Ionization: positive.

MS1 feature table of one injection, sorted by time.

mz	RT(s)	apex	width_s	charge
115.969	757	3.0e1	3	-
128.957	757	2.8e1	9	-
143.960	757	4.5e1	8	-
143.965	758	4.5e1	11	-
512.418	758	3.3e1	10	-
169.969	758	7.1e0	4	-
127.972	758	7.1e0	5	-
125.968	759	1.9e1	5	-
101.069	759	1.2e1	3	-
561.403	759	1.0e1	4	-
272.886	759	1.0e1	3	-
155.974	759	1.0e1	5	-
263.237	759	7.1e0	3	-
492.281	760	8.1e0	5	-
160.981	760	7.1e0	4	-
518.380	760	7.1e0	3	-
144.982	761	1.6e1	6	-
100.014	761	1.5e1	23	-
114.019	761	8.1e0	4	-
182.975	761	5.0e1	8	-
167.988	761	1.1e1	3	-
115.965	762	3.0e1	8	-
407.338	762	2.9e1	7	-
171.991	762	7.1e0	5	-
145.958	762	1.7e1	5	-
154.966	763	2.3e1	5	-
159.967	763	1.3e1	3	-
259.893	763	5.2e0	4	-
113.018	763	3.9e1	52	-
509.292	763	3.5e1	5	-
142.966	763	9.1e0	5	-
254.926	763	7.4e0	4	-
117.965	764	1.3e1	8	-
108.963	764	1.0e1	4	-
561.411	764	8.1e0	4	-
199.996	764	4.5e0	4	-
482.418	765	1.1e1	3	-
100.960	765	9.1e0	6	-
563.198	765	7.1e0	3	-
130.968	766	2.1e1	4	-
282.926	766	1.3e1	3	-
140.957	766	2.8e1	12	-
169.978	766	1.2e1	6	-
239.892	766	7.1e0	5	-
468.400	767	3.3e1	8	-
137.969	767	1.6e1	6	-
241.888	767	4.7e1	9	-
140.952	767	1.9e1	6	-
126.965	767	1.4e1	2	-
491.270	768	1.9e1	9	-
565.209	768	1.2e1	8	-
385.294	768	4.1e1	7	-
223.990	768	3.7e1	10	-
386.303	768	1.1e1	6	-
354.938	768	5.1e0	6	-
473.347	769	4.4e1	8	-
509.301	769	3.0e1	4	-
394.360	769	1.8e1	6	-
101.510	769	1.1e1	13	-
394.355	769	2.2e1	7	-
100.012	769	1.8e1	9	-
140.997	770	3.3e1	13	-
124.958	770	1.2e1	3	-
110.520	770	1.0e1	7	-
101.008	770	8.1e0	7	-
112.969	770	8.1e0	3	-
102.127	770	7.1e0	5	-
243.885	771	3.7e1	6	-
117.960	771	2.0e1	5	-
469.386	771	7.1e0	5	-
160.992	771	5.1e0	5	-
145.956	771	2.3e1	7	-
285.916	771	5.1e0	5	-
561.415	771	5.1e0	4	-
113.965	772	4.9e1	15	-
112.517	772	2.5e1	5	-
125.968	772	1.4e1	12	-
334.319	772	9.1e0	4	-
113.514	772	8.9e0	3	-
183.959	772	7.3e0	5	-
138.978	772	1.4e1	3	-
339.167	772	7.1e0	9	-
385.300	773	4.2e1	6	-
142.995	773	2.1e1	4	-
100.016	773	1.4e1	6	-
338.280	773	2.2e1	7	-
556.440	773	5.1e0	3	-
128.956	774	2.9e1	13	-
240.891	774	5.1e0	3	-
112.519	774	3.3e1	36	-
482.429	774	1.0e1	4	-
125.972	775	1.4e1	6	-
112.963	775	1.1e1	4	-
159.969	775	8.6e0	5	-
158.005	775	8.5e0	5	-
101.070	775	1.0e1	2	-
228.236	775	6.1e0	4	-
451.154	775	5.1e0	3	-
224.988	776	6.1e0	4	-
350.326	776	9.1e0	5	-
